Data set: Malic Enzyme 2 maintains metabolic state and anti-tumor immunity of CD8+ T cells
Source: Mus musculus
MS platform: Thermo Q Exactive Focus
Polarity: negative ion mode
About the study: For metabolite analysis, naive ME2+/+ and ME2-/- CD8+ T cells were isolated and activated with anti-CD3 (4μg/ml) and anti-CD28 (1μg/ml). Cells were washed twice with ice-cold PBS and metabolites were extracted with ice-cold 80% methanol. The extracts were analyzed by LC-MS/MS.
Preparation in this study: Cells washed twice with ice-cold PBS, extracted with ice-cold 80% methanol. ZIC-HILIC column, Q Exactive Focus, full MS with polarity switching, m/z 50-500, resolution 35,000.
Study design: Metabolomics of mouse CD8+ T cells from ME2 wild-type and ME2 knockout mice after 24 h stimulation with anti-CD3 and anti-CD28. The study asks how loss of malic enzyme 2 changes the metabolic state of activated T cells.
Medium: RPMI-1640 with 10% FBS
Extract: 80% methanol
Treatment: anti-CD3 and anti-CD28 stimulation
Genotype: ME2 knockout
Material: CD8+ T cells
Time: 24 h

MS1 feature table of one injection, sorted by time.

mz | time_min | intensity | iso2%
503.854 | 14.16 | 1.9e5 | -
250.145 | 14.16 | 1.4e5 | -
457.021 | 14.19 | 5.6e5 | -
320.056 | 14.19 | 2.6e5 | -
348.001 | 14.19 | 2.5e5 | -
160.977 | 14.19 | 2.2e5 | -
349.982 | 14.19 | 1.7e5 | -
397.000 | 14.19 | 1.7e5 | -
494.977 | 14.19 | 1.5e5 | -
174.089 | 14.19 | 1.4e5 | -
391.034 | 14.19 | 1.4e5 | -
236.993 | 14.19 | 1.4e5 | -
96.960 | 14.21 | 1.3e6 | -
681.988 | 14.21 | 8.1e5 | -
303.036 | 14.21 | 5.0e5 | -
452.893 | 14.21 | 2.4e5 | -
742.009 | 14.21 | 2.4e5 | -
779.965 | 14.21 | 2.3e5 | -
159.015 | 14.21 | 1.8e5 | -
111.020 | 14.21 | 1.6e5 | -
217.010 | 14.21 | 1.6e5 | -
554.999 | 14.21 | 1.5e5 | -
358.013 | 14.21 | 1.4e5 | -
114.980 | 14.23 | 1.5e6 | -
346.057 | 14.23 | 7.3e5 | -
159.966 | 14.23 | 1.9e5 | -
378.905 | 14.23 | 1.9e5 | -
366.925 | 14.23 | 1.3e5 | -
614.755 | 14.26 | 1.5e5 | -
428.848 | 14.28 | 1.1e6 | -
194.937 | 14.28 | 8.5e5 | -
98.956 | 14.28 | 8.2e5 | -
288.860 | 14.28 | 5.2e5 | -
386.837 | 14.28 | 5.2e5 | -
316.855 | 14.28 | 5.1e5 | -
354.916 | 14.28 | 4.2e5 | -
526.825 | 14.28 | 3.8e5 | -
484.815 | 14.28 | 3.7e5 | -
314.897 | 14.28 | 3.6e5 | -
216.919 | 14.28 | 3.3e5 | -
430.846 | 14.28 | 3.3e5 | -
234.892 | 14.28 | 3.2e5 | -
468.783 | 14.28 | 2.8e5 | -
576.818 | 14.28 | 2.3e5 | -
370.806 | 14.28 | 2.0e5 | -
327.024 | 14.28 | 1.8e5 | -
494.855 | 14.28 | 1.5e5 | -
426.772 | 14.28 | 1.5e5 | -
353.211 | 14.28 | 1.3e5 | -
370.947 | 14.30 | 8.5e5 | -
376.907 | 14.30 | 8.3e5 | -
280.888 | 14.30 | 6.9e5 | -
240.953 | 14.30 | 6.7e5 | -
294.961 | 14.30 | 6.1e5 | -
492.873 | 14.30 | 5.6e5 | -
474.884 | 14.30 | 5.1e5 | -
156.995 | 14.30 | 5.0e5 | -
272.970 | 14.30 | 4.9e5 | -
171.007 | 14.30 | 4.3e5 | -
328.891 | 14.30 | 4.3e5 | -
468.924 | 14.30 | 3.7e5 | -
156.964 | 14.30 | 3.3e5 | -
137.996 | 14.30 | 3.0e5 | -
786.789 | 14.30 | 2.7e5 | -
486.890 | 14.30 | 2.6e5 | -
314.804 | 14.30 | 2.5e5 | -
550.870 | 14.30 | 2.4e5 | -
436.947 | 14.30 | 2.4e5 | -
534.884 | 14.30 | 2.3e5 | -
156.997 | 14.30 | 2.3e5 | -
524.846 | 14.30 | 2.3e5 | -
566.761 | 14.30 | 2.2e5 | -
100.965 | 14.30 | 2.0e5 | -
296.883 | 14.30 | 1.9e5 | -
494.872 | 14.30 | 1.7e5 | -
630.903 | 14.30 | 1.7e5 | -
608.913 | 14.30 | 1.7e5 | -
396.982 | 14.30 | 1.6e5 | -
770.774 | 14.30 | 1.5e5 | -
390.910 | 14.30 | 1.5e5 | -
242.951 | 14.30 | 1.5e5 | -
728.746 | 14.30 | 1.5e5 | -
280.928 | 14.30 | 1.4e5 | -
158.970 | 14.32 | 2.0e6 | -
686.812 | 14.32 | 1.5e6 | 51
350.870 | 14.32 | 1.5e6 | 29
314.981 | 14.32 | 1.5e6 | 12
548.900 | 14.32 | 1.4e6 | 36
338.930 | 14.32 | 1.2e6 | -
448.847 | 14.32 | 1.2e6 | 40
221.031 | 14.32 | 1.1e6 | -
336.972 | 14.32 | 1.1e6 | 11
156.988 | 14.32 | 9.4e5 | -
546.825 | 14.32 | 9.3e5 | 46
412.958 | 14.32 | 8.7e5 | 21
238.994 | 14.32 | 8.7e5 | -
394.896 | 14.32 | 8.5e5 | -
378.865 | 14.32 | 8.0e5 | -
436.907 | 14.32 | 7.6e5 | -
334.839 | 14.32 | 7.4e5 | -
